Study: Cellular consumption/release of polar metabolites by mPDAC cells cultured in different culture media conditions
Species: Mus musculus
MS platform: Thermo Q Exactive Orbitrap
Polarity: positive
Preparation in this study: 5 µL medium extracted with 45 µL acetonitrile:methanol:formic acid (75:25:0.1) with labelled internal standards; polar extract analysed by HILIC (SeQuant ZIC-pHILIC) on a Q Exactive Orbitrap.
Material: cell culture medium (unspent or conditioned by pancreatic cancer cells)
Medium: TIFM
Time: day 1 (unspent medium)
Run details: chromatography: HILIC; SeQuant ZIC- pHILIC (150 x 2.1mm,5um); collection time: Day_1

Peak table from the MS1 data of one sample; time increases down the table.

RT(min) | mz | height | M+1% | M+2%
1.88 | 898.611 | 4.1e5 | - | -
1.88 | 490.346 | 3.9e5 | - | -
1.88 | 199.170 | 3.8e5 | - | -
1.88 | 86.850 | 3.4e5 | - | -
1.88 | 244.191 | 3.3e5 | - | -
1.88 | 144.157 | 3.2e5 | - | -
1.88 | 301.951 | 3.1e5 | - | -
1.88 | 411.562 | 3.1e5 | - | -
1.88 | 264.964 | 3.1e5 | - | -
1.88 | 206.427 | 3.1e5 | - | -
1.88 | 649.682 | 3.0e5 | - | -
1.88 | 395.815 | 3.0e5 | - | -
1.88 | 108.151 | 2.9e5 | - | -
1.88 | 384.773 | 2.8e5 | - | -
1.88 | 99.431 | 2.8e5 | - | -
1.88 | 146.713 | 2.7e5 | - | -
1.88 | 74.852 | 2.6e5 | - | -
1.88 | 277.996 | 2.6e5 | - | -
1.90 | 424.004 | 1.1e6 | - | -
1.90 | 88.967 | 9.9e5 | - | -
1.90 | 793.663 | 8.8e5 | - | -
1.90 | 502.318 | 8.3e5 | - | -
1.90 | 854.584 | 7.8e5 | 83 | -
1.90 | 832.764 | 7.0e5 | - | -
1.90 | 854.740 | 6.9e5 | 72 | -
1.90 | 526.433 | 6.2e5 | - | -
1.90 | 858.771 | 5.8e5 | - | -
1.90 | 734.569 | 5.3e5 | - | -
1.90 | 159.438 | 5.1e5 | - | -
1.90 | 92.482 | 5.0e5 | - | -
1.90 | 785.655 | 4.9e5 | - | -
1.90 | 256.783 | 4.5e5 | - | -
1.90 | 72.701 | 4.5e5 | - | -
1.90 | 92.079 | 4.2e5 | - | -
1.90 | 469.811 | 4.2e5 | - | -
1.90 | 360.180 | 4.0e5 | - | -
1.90 | 830.688 | 4.0e5 | - | -
1.90 | 88.965 | 3.9e5 | - | -
1.90 | 384.585 | 3.8e5 | - | -
1.90 | 393.341 | 3.8e5 | - | -
1.90 | 221.041 | 3.7e5 | - | -
1.90 | 90.412 | 3.5e5 | - | -
1.90 | 232.649 | 3.5e5 | - | -
1.90 | 76.173 | 3.5e5 | - | -
1.90 | 133.074 | 3.4e5 | - | -
1.90 | 211.764 | 3.4e5 | - | -
1.90 | 109.809 | 3.2e5 | - | -
1.90 | 774.352 | 3.1e5 | - | -
1.90 | 187.724 | 2.9e5 | - | -
1.92 | 777.633 | 1.0e6 | - | -
1.92 | 79.398 | 9.4e5 | - | -
1.92 | 370.296 | 9.1e5 | - | -
1.92 | 906.260 | 8.5e5 | - | -
1.92 | 814.726 | 8.0e5 | - | -
1.92 | 894.701 | 7.3e5 | - | -
1.92 | 464.336 | 6.3e5 | - | -
1.92 | 784.585 | 6.1e5 | - | -
1.92 | 787.605 | 5.8e5 | - | -
1.92 | 834.240 | 5.7e5 | - | -
1.92 | 294.446 | 5.4e5 | - | -
1.92 | 250.889 | 5.1e5 | - | -
1.92 | 379.239 | 5.0e5 | - | -
1.92 | 91.407 | 4.9e5 | - | -
1.92 | 711.575 | 4.5e5 | - | -
1.92 | 408.369 | 4.4e5 | - | -
1.92 | 287.222 | 4.2e5 | - | -
1.92 | 168.777 | 3.8e5 | - | -
1.92 | 769.704 | 3.8e5 | - | -
1.92 | 149.338 | 3.4e5 | - | -
1.92 | 173.115 | 3.3e5 | - | -
1.92 | 776.629 | 3.3e5 | - | -
1.92 | 551.503 | 3.3e5 | - | -
1.92 | 437.021 | 3.3e5 | - | -
1.92 | 79.622 | 3.1e5 | - | -
1.92 | 93.019 | 2.9e5 | - | -
1.92 | 237.908 | 2.7e5 | - | -
1.94 | 679.575 | 1.0e6 | - | -
1.94 | 359.316 | 1.0e6 | - | -
1.94 | 395.278 | 9.9e5 | - | -
1.94 | 364.343 | 8.4e5 | - | -
1.94 | 769.669 | 8.3e5 | - | -
1.94 | 79.289 | 7.0e5 | - | -
1.94 | 424.365 | 6.7e5 | - | -
1.94 | 865.328 | 5.5e5 | - | -
1.94 | 91.520 | 4.0e5 | - | -
1.94 | 188.445 | 4.0e5 | - | -
1.94 | 732.555 | 3.5e5 | - | -
1.94 | 382.301 | 3.2e5 | - | -
1.94 | 469.395 | 3.2e5 | - | -
1.94 | 541.365 | 3.2e5 | - | -
1.94 | 83.960 | 3.2e5 | - | -
1.94 | 85.223 | 2.7e5 | - | -
1.94 | 176.483 | 2.6e5 | - | -
1.96 | 449.186 | 8.2e5 | - | -
1.96 | 320.317 | 8.0e5 | - | -
1.96 | 637.985 | 7.8e5 | - | -
1.96 | 487.406 | 7.6e5 | - | -
1.96 | 728.585 | 7.0e5 | 58 | -
1.96 | 838.631 | 6.7e5 | 76 | -
1.96 | 727.631 | 5.9e5 | - | -
1.96 | 523.464 | 5.7e5 | - | -
1.96 | 784.724 | 5.6e5 | - | -
1.96 | 184.731 | 4.2e5 | - | -
1.96 | 676.699 | 4.1e5 | - | -
1.96 | 689.612 | 3.6e5 | - | -
1.96 | 205.905 | 3.3e5 | - | -
1.96 | 76.508 | 3.2e5 | - | -
1.96 | 227.562 | 3.2e5 | - | -
1.96 | 158.611 | 3.2e5 | - | -
1.96 | 97.534 | 3.0e5 | - | -
1.96 | 152.945 | 3.0e5 | - | -
1.96 | 245.197 | 3.0e5 | - | -
1.96 | 197.556 | 3.0e5 | - | -
1.96 | 128.710 | 2.9e5 | - | -
1.96 | 271.370 | 2.9e5 | - | -
1.96 | 75.486 | 2.4e5 | - | -
1.98 | 424.015 | 7.3e5 | - | -
1.98 | 332.289 | 7.0e5 | - | -
1.98 | 159.555 | 5.0e5 | - | -
1.98 | 365.223 | 4.9e5 | - | -
1.98 | 335.027 | 4.5e5 | - | -
1.98 | 814.688 | 4.5e5 | - | -
1.98 | 350.414 | 4.1e5 | - | -
1.98 | 136.105 | 3.0e5 | - | -
1.98 | 192.272 | 2.7e5 | - | -
1.98 | 98.002 | 2.5e5 | - | -
2.00 | 159.497 | 9.5e5 | - | -
2.00 | 76.174 | 9.3e5 | - | -
2.00 | 402.339 | 8.8e5 | - | -
2.00 | 459.352 | 7.3e5 | - | -
2.00 | 357.301 | 6.8e5 | - | -
2.00 | 680.574 | 6.5e5 | - | -
2.00 | 135.081 | 6.1e5 | - | -
2.00 | 792.754 | 5.5e5 | - | -
2.00 | 686.513 | 5.0e5 | - | -
2.00 | 175.095 | 3.8e5 | - | -
2.00 | 162.563 | 3.1e5 | - | -
2.00 | 387.311 | 2.7e5 | - | -
2.00 | 94.785 | 2.6e5 | - | -
2.00 | 506.443 | 2.6e5 | - | -
2.02 | 700.591 | 8.4e5 | - | -
2.02 | 79.289 | 7.5e5 | - | -
2.02 | 423.352 | 7.1e5 | - | -
2.02 | 413.307 | 6.3e5 | - | -
2.02 | 897.720 | 6.1e5 | - | -
2.02 | 302.356 | 5.8e5 | - | -
2.02 | 289.275 | 5.1e5 | - | -
2.02 | 439.421 | 5.0e5 | - | -
2.02 | 319.285 | 5.0e5 | - | -
2.02 | 327.254 | 4.4e5 | - | -
2.02 | 299.259 | 3.5e5 | - | -
2.02 | 98.840 | 3.5e5 | - | -
2.02 | 690.587 | 2.7e5 | - | -
2.02 | 102.889 | 2.6e5 | - | -
2.02 | 364.307 | 2.6e5 | - | -
2.02 | 340.880 | 2.4e5 | - | -
2.02 | 70.925 | 2.0e5 | - | -
2.04 | 119.086 | 5.7e5 | - | -
2.04 | 701.559 | 4.8e5 | - | -
2.04 | 289.257 | 4.5e5 | - | -
2.04 | 373.311 | 4.3e5 | - | -
2.04 | 421.318 | 4.1e5 | - | -
2.04 | 356.288 | 3.3e5 | - | -
2.04 | 523.458 | 3.1e5 | - | -
2.04 | 428.308 | 3.0e5 | - | -
2.04 | 571.360 | 3.0e5 | - | -
2.04 | 301.948 | 2.4e5 | - | -
2.05 | 76.284 | 1.1e6 | - | -
2.05 | 437.194 | 9.7e5 | 32 | -
2.05 | 657.547 | 9.3e5 | - | -
2.05 | 690.533 | 8.5e5 | - | -
2.05 | 718.565 | 8.4e5 | - | -
2.05 | 281.139 | 6.2e5 | - | -
2.05 | 427.304 | 5.4e5 | - | -
2.05 | 330.337 | 4.1e5 | - | -
2.05 | 294.448 | 3.5e5 | - | -
2.05 | 739.607 | 3.4e5 | - | -
2.05 | 830.687 | 3.3e5 | - | -
2.05 | 157.170 | 3.2e5 | - | -
2.05 | 374.298 | 3.2e5 | - | -
2.05 | 510.357 | 2.7e5 | - | -
2.07 | 449.349 | 9.1e5 | - | -
2.07 | 135.081 | 5.1e5 | - | -
2.07 | 568.341 | 4.9e5 | - | -
2.07 | 243.184 | 4.9e5 | - | -
2.07 | 337.315 | 3.8e5 | - | -
2.07 | 397.294 | 3.6e5 | - | -
2.07 | 753.775 | 3.6e5 | - | -
2.07 | 271.228 | 2.3e5 | - | -
2.09 | 306.301 | 1.0e6 | - | -
2.09 | 316.212 | 7.7e5 | - | -
2.09 | 275.259 | 6.3e5 | - | -
2.09 | 460.270 | 3.9e5 | - | -
2.09 | 159.439 | 3.2e5 | - | -
2.09 | 77.302 | 2.2e5 | - | -
2.11 | 572.372 | 4.6e5 | - | -
2.11 | 334.991 | 3.8e5 | - | -
2.11 | 88.967 | 3.4e5 | - | -
2.11 | 791.552 | 3.1e5 | - | -
2.11 | 585.271 | 2.6e5 | - | -
2.11 | 163.076 | 2.6e5 | - | -
2.11 | 188.433 | 1.7e5 | - | -
2.13 | 652.543 | 7.5e5 | - | -
2.13 | 119.086 | 4.6e5 | - | -
2.13 | 341.306 | 3.8e5 | - | -
2.13 | 548.444 | 3.3e5 | - | -
2.13 | 420.202 | 3.1e5 | - | -
2.13 | 300.290 | 3.0e5 | - | -
2.13 | 333.301 | 2.9e5 | - | -
2.13 | 239.128 | 2.8e5 | - | -
2.13 | 521.344 | 2.7e5 | - | -
2.13 | 376.176 | 2.4e5 | - | -
2.13 | 419.171 | 2.3e5 | - | -
2.13 | 379.238 | 2.2e5 | - | -
2.13 | 294.207 | 2.1e5 | - | -
2.15 | 525.376 | 7.3e5 | 26 | -
2.15 | 258.280 | 7.2e5 | - | -
2.15 | 570.357 | 6.4e5 | - | -
2.15 | 546.357 | 6.4e5 | - | -
2.15 | 453.289 | 6.2e5 | - | -
2.15 | 501.371 | 5.4e5 | - | -
2.15 | 159.500 | 5.3e5 | - | -
2.15 | 388.185 | 4.6e5 | - | -
2.15 | 356.353 | 4.5e5 | - | -
2.15 | 818.580 | 4.4e5 | - | -
2.15 | 650.542 | 4.1e5 | - | -
2.15 | 458.235 | 4.0e5 | - | -
2.15 | 159.557 | 3.2e5 | - | -
2.15 | 498.347 | 2.9e5 | - | -
2.15 | 159.441 | 2.6e5 | - | -
2.15 | 543.410 | 2.5e5 | - | -
2.15 | 267.123 | 2.3e5 | - | -
2.15 | 907.262 | 1.7e5 | - | -
2.15 | 229.200 | 1.3e5 | - | -
2.17 | 456.447 | 3.4e5 | - | -
2.17 | 158.154 | 3.2e5 | - | -
2.17 | 482.325 | 2.9e5 | - | -
2.17 | 817.583 | 2.3e5 | - | -
2.17 | 294.445 | 2.2e5 | - | -
2.17 | 406.213 | 2.2e5 | - | -
2.17 | 256.781 | 2.0e5 | - | -
2.17 | 660.161 | 1.9e5 | - | -
2.19 | 546.428 | 1.0e6 | - | -
2.19 | 451.289 | 6.1e5 | - | -
2.19 | 255.160 | 3.2e5 | - | -
2.19 | 479.321 | 2.8e5 | - | -
2.19 | 517.332 | 2.7e5 | - | -
2.19 | 473.266 | 2.0e5 | - | -
2.19 | 980.278 | 2.0e5 | - | -
2.21 | 494.325 | 9.1e5 | 33 | -
2.21 | 480.317 | 8.3e5 | - | -
2.21 | 274.085 | 5.8e5 | - | -
2.21 | 672.560 | 3.7e5 | - | -
2.21 | 272.186 | 3.5e5 | - | -
2.21 | 438.436 | 3.1e5 | - | -
2.21 | 789.551 | 2.9e5 | - | -
2.21 | 468.310 | 2.8e5 | - | -
2.21 | 234.134 | 2.5e5 | - | -
2.21 | 238.121 | 2.3e5 | - | -
2.21 | 547.360 | 2.3e5 | - | -
2.21 | 436.198 | 2.3e5 | - | -
2.21 | 545.425 | 2.2e5 | - | -
2.21 | 520.422 | 2.2e5 | - | -
2.21 | 262.165 | 1.5e5 | - | -
2.21 | 772.612 | 1.4e5 | - | -
2.23 | 520.341 | 8.2e5 | - | -
2.23 | 790.549 | 6.6e5 | - | -
2.23 | 399.359 | 2.1e5 | - | -
2.23 | 166.154 | 2.1e5 | - | -
2.23 | 412.311 | 1.9e5 | - | -
2.23 | 372.331 | 1.3e5 | - | -
2.25 | 508.341 | 2.3e5 | - | -
2.25 | 536.214 | 2.0e5 | - | -
2.25 | 203.148 | 2.0e5 | - | -
2.27 | 272.259 | 5.8e5 | - | -
2.27 | 119.086 | 2.5e5 | - | -
2.27 | 615.576 | 2.0e5 | - | -
2.27 | 405.415 | 1.9e5 | - | -
2.27 | 518.406 | 1.7e5 | - | -
2.27 | 223.097 | 1.2e5 | - | -
2.27 | 183.102 | 1.2e5 | - | -
2.29 | 432.280 | 7.5e5 | - | -
2.29 | 371.327 | 5.4e5 | - | -
2.29 | 360.062 | 4.0e5 | - | -
2.29 | 476.307 | 3.4e5 | - | -
2.29 | 457.241 | 2.7e5 | - | -
2.29 | 423.352 | 1.8e5 | - | -
2.29 | 372.260 | 1.6e5 | - | -
2.29 | 294.207 | 1.2e5 | - | -
2.31 | 358.244 | 1.9e5 | - | -
2.31 | 301.286 | 1.9e5 | - | -
2.31 | 146.118 | 1.7e5 | - | -
2.31 | 423.426 | 1.1e5 | - | -
2.31 | 76.508 | 9.9e4 | - | -
2.33 | 314.218 | 2.2e5 | - | -
2.33 | 326.379 | 1.8e5 | - | -
2.33 | 183.107 | 1.7e5 | - | -
2.33 | 407.431 | 1.6e5 | - | -
2.33 | 472.276 | 1.4e5 | - | -
2.33 | 982.279 | 1.1e5 | - | -
2.35 | 324.130 | 3.4e5 | - | -
2.35 | 467.349 | 1.7e5 | - | -
2.35 | 180.102 | 1.6e5 | - | -
2.35 | 583.256 | 1.2e5 | - | -
2.35 | 193.144 | 8.6e4 | - | -
2.37 | 360.363 | 2.2e5 | - | -
2.37 | 357.280 | 2.1e5 | - | -
2.37 | 428.250 | 1.5e5 | - | -
2.37 | 740.607 | 1.5e5 | - | -
2.37 | 776.624 | 1.1e5 | - | -
2.37 | 303.290 | 1.0e5 | - | -
2.37 | 276.145 | 9.2e4 | - | -
2.39 | 410.327 | 9.5e5 | 28 | -
2.39 | 343.296 | 8.3e5 | 23 | -
2.39 | 244.191 | 6.1e5 | - | -
2.39 | 749.594 | 1.1e5 | - | -
2.39 | 92.080 | 8.8e4 | - | -
2.39 | 639.341 | 8.2e4 | - | -
2.39 | 840.695 | 6.7e4 | - | -
2.41 | 226.181 | 4.1e5 | - | -
2.41 | 294.155 | 2.2e5 | - | -
2.41 | 270.192 | 2.0e5 | - | -
2.41 | 294.192 | 1.6e5 | - | -
2.41 | 253.155 | 1.5e5 | - | -
2.41 | 313.322 | 1.2e5 | - | -
2.41 | 285.291 | 1.1e5 | - | -
2.41 | 450.322 | 6.5e4 | - | -
2.43 | 384.224 | 1.9e5 | - | -
2.43 | 219.143 | 1.9e5 | - | -
2.43 | 485.273 | 1.1e5 | - | -
2.43 | 164.074 | 9.3e4 | - | -
2.45 | 283.176 | 8.6e5 | 15 | -
2.45 | 327.202 | 2.0e5 | - | -
2.45 | 190.144 | 1.6e5 | - | -
2.45 | 253.165 | 1.5e5 | - | -
2.45 | 232.155 | 9.7e4 | - | -
2.45 | 388.343 | 9.5e4 | - | -
2.45 | 131.163 | 9.2e4 | - | -
2.45 | 663.454 | 8.5e4 | - | -
2.45 | 753.788 | 7.0e4 | - | -
2.47 | 654.439 | 3.9e5 | 47 | -
2.47 | 156.139 | 3.8e5 | - | -
2.47 | 236.167 | 3.3e5 | - | -
2.47 | 128.107 | 3.1e5 | - | -
2.47 | 193.134 | 2.3e5 | - | -
2.47 | 230.140 | 2.0e5 | - | -
2.47 | 230.176 | 1.7e5 | - | -
2.47 | 209.139 | 1.5e5 | - | -
2.47 | 221.171 | 1.4e5 | - | -
2.47 | 619.528 | 1.3e5 | - | -
2.47 | 280.176 | 1.3e5 | - | -
2.47 | 334.998 | 1.0e5 | - | -
2.47 | 212.165 | 9.7e4 | - | -
2.47 | 201.160 | 9.7e4 | - | -
2.47 | 159.113 | 8.5e4 | - | -
2.47 | 119.086 | 8.2e4 | - | -
2.47 | 259.191 | 7.2e4 | - | -
2.47 | 231.124 | 6.9e4 | - | -
2.49 | 200.146 | 3.8e5 | - | -
2.49 | 400.379 | 3.4e5 | 32 | -
2.49 | 340.260 | 3.1e5 | - | -
2.49 | 173.129 | 3.0e5 | - | -
2.49 | 340.197 | 2.7e5 | - | -
2.49 | 165.076 | 2.1e5 | - | -
2.49 | 296.171 | 2.0e5 | - | -
2.49 | 354.140 | 1.7e5 | - | -
2.49 | 133.086 | 1.7e5 | - | -
2.49 | 218.156 | 1.7e5 | - | -
2.49 | 261.132 | 1.5e5 | - | -
2.49 | 323.171 | 1.5e5 | - | -
2.49 | 428.374 | 1.5e5 | - | -
2.49 | 420.150 | 1.4e5 | - | -
2.49 | 216.160 | 1.3e5 | - | -
2.49 | 177.113 | 1.3e5 | - | -
2.49 | 320.208 | 1.3e5 | - | -
2.49 | 215.128 | 1.3e5 | - | -
2.49 | 155.107 | 1.3e5 | - | -
2.49 | 212.129 | 1.2e5 | - | -
2.49 | 262.144 | 1.2e5 | - | -
2.49 | 199.149 | 1.0e5 | - | -
2.49 | 170.118 | 1.0e5 | - | -
2.49 | 225.124 | 9.1e4 | - | -
2.49 | 89.060 | 8.5e4 | - | -
2.49 | 235.171 | 7.5e4 | - | -
2.51 | 261.122 | 8.5e5 | 14 | -
2.51 | 184.061 | 6.8e5 | - | -
2.51 | 214.091 | 5.0e5 | - | -
2.51 | 165.114 | 4.5e5 | - | -
2.51 | 302.197 | 4.3e5 | - | -
2.51 | 205.147 | 3.4e5 | - | -
2.51 | 302.148 | 2.5e5 | - | -
2.51 | 279.144 | 2.4e5 | - | -
2.51 | 218.139 | 2.1e5 | - | -
2.51 | 306.182 | 1.9e5 | - | -
2.51 | 202.087 | 1.8e5 | - | -
2.51 | 201.113 | 1.6e5 | - | -
2.51 | 121.097 | 1.5e5 | - | -
2.51 | 374.172 | 1.4e5 | - | -
2.51 | 186.113 | 1.2e5 | - | -
2.51 | 193.156 | 1.2e5 | - | -
